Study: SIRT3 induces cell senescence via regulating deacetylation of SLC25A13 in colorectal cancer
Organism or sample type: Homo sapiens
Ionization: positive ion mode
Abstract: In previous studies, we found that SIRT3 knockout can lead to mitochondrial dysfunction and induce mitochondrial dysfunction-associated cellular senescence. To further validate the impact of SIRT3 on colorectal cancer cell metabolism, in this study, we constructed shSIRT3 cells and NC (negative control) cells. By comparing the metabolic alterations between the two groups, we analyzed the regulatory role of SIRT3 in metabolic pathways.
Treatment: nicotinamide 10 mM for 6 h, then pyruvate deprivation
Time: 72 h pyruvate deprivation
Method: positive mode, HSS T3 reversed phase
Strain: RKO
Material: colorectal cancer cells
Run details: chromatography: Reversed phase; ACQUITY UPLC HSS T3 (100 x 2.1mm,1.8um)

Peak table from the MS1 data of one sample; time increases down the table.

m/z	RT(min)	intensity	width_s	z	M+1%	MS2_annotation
145.0489	5.46	7.5e6	8	-	-	C6H9O4+
84.0811	5.50	4.1e7	12	-	-
141.9580	5.50	9.9e6	4	1	2
159.9685	5.50	7.3e6	4	-	-
90.9479	5.50	7.0e6	25	-	-
145.0489	5.53	7.4e6	4	-	-	C6H9O4+
115.1116	5.55	1.1e7	18	-	-
84.0447	5.59	6.5e6	21	-	-
123.0550	5.62	8.2e6	13	-	-
158.9607	5.64	6.6e6	37	1	3
332.5601	5.68	1.3e7	19	2	25
84.0810	5.70	3.8e7	5	-	-
115.1115	5.74	1.0e7	5	-	-
145.0489	5.82	7.5e6	22	-	-	C6H9O4+
115.1115	5.85	1.0e7	12	-	-
101.0961	5.97	5.2e6	162	-	-
115.1116	5.98	1.0e7	5	-	-
613.1563	6.00	2.8e7	12	1	27
307.0817	6.01	2.2e8	14	2	24
75.0444	6.01	1.0e7	147	-	-
84.0811	6.03	3.9e7	5	-	-
308.0799	6.03	1.6e7	14	2	25
84.0810	6.07	4.2e7	5	-	-
89.0599	6.07	2.0e7	18	-	-
145.0489	6.16	7.5e6	115	-	-	C6H9O4+
84.0446	6.16	6.7e6	29	-	-
158.9606	6.19	6.7e6	127	-	-
84.0810	6.21	4.2e7	9	-	-
90.9478	6.24	5.9e6	117	-	-
141.9580	6.25	9.5e6	4	-	-
159.9684	6.25	6.3e6	4	-	-
182.9843	6.25	5.2e6	4	-	-
84.0810	6.31	4.3e7	13	-	-
89.0600	6.31	1.8e7	5	-	-
89.0599	6.37	2.1e7	5	-	-
89.0599	6.46	2.1e7	6	-	-
89.0600	6.49	1.9e7	4	-	-
115.1115	6.52	1.3e7	33	-	-
99.0805	6.54	1.1e7	72	-	-
89.0599	6.65	2.0e7	4	-	-
99.0805	6.67	1.1e7	5	-	-
84.0447	6.67	6.7e6	93	-	-
152.0560	6.70	1.2e7	8	1	6	C5H6N5O+
84.0810	6.71	4.7e7	21	-	-
89.0599	6.73	2.2e7	11	-	-
115.0388	6.73	6.5e6	17	-	-
127.0385	6.85	7.7e6	13	-	-	C6H7O3+
99.0805	6.89	1.2e7	13	-	-
102.0913	6.95	5.2e6	128	1	6	C5H12NO+
84.0810	6.97	4.7e7	18	-	-
127.0385	7.01	8.5e6	7	-	-	C6H7O3+
89.0599	7.10	2.4e7	12	1	5
84.0810	7.12	4.8e7	8	-	-
99.0805	7.22	1.2e7	19	-	-
89.0599	7.27	2.3e7	13	-	-
99.0805	7.27	1.2e7	13	-	-
75.0444	7.46	1.3e7	119	-	-
101.0961	7.46	6.3e6	117	-	-
89.0599	7.64	2.4e7	14	-	-
130.0494	7.66	6.9e6	156	-	-
89.0599	7.72	2.4e7	9	-	-
130.0494	7.76	7.2e6	5	-	-
81.0702	7.78	6.5e6	128	-	-
89.0599	7.81	2.4e7	9	-	-
84.0810	7.85	5.6e7	60	1	6	C5H10N+
115.1115	7.85	1.4e7	87	-	-
99.0805	7.87	1.3e7	32	-	-
89.0599	7.93	2.4e7	9	-	-
127.0386	7.97	8.4e6	66	-	-	C6H7O3+
130.0494	7.97	8.0e6	144	-	-
159.9684	7.97	5.8e6	7	1	3
152.0555	8.00	2.4e7	3	-	-	C5H6N5O+
137.0452	8.03	5.5e8	3	1	5
284.0975	8.03	3.7e8	3	1	11
152.0560	8.03	2.3e8	3	1	5	C5H6N5O+
269.0867	8.03	1.9e8	4	1	11	C10H12N4O5 [M+H]+
537.1663	8.03	7.5e7	3	1	25	C20H25N8O10+
552.1770	8.03	4.8e7	3	1	23
268.1026	8.03	3.8e7	3	1	12
224.1270	8.03	3.6e7	3	1	13	C12H18NO3+
194.1167	8.03	2.1e7	4	1	9
348.0685	8.03	1.6e7	4	1	8	C10H15N5O7P+
180.0871	8.03	1.2e7	4	1	8	C7H10N5O+
308.0894	8.03	9.9e6	5	1	13
567.1875	8.03	9.3e6	3	-	-	C20H27N10O10+
485.2330	8.03	9.3e6	4	1	25	C20H33N6O8+
521.1714	8.03	8.2e6	3	-	-
138.0423	8.03	7.5e6	4	-	-
270.1434	8.03	6.7e6	4	-	-
380.1101	8.03	6.2e6	4	1	19
536.1823	8.03	6.1e6	3	-	-
136.0612	8.03	5.7e6	5	-	-
310.1744	8.04	2.2e7	5	1	14
113.9635	8.04	8.2e6	9	-	-
182.9843	8.04	6.6e6	8	-	-
132.1014	8.04	5.4e6	5	-	-	C6H14NO2+
153.0400	8.04	5.4e6	4	-	-
282.1182	8.04	5.1e6	4	-	-	C11H16N5O4+
298.1131	8.06	1.7e7	3	1	11
271.0733	8.06	1.7e7	3	1	12	C11H15N2O4S+
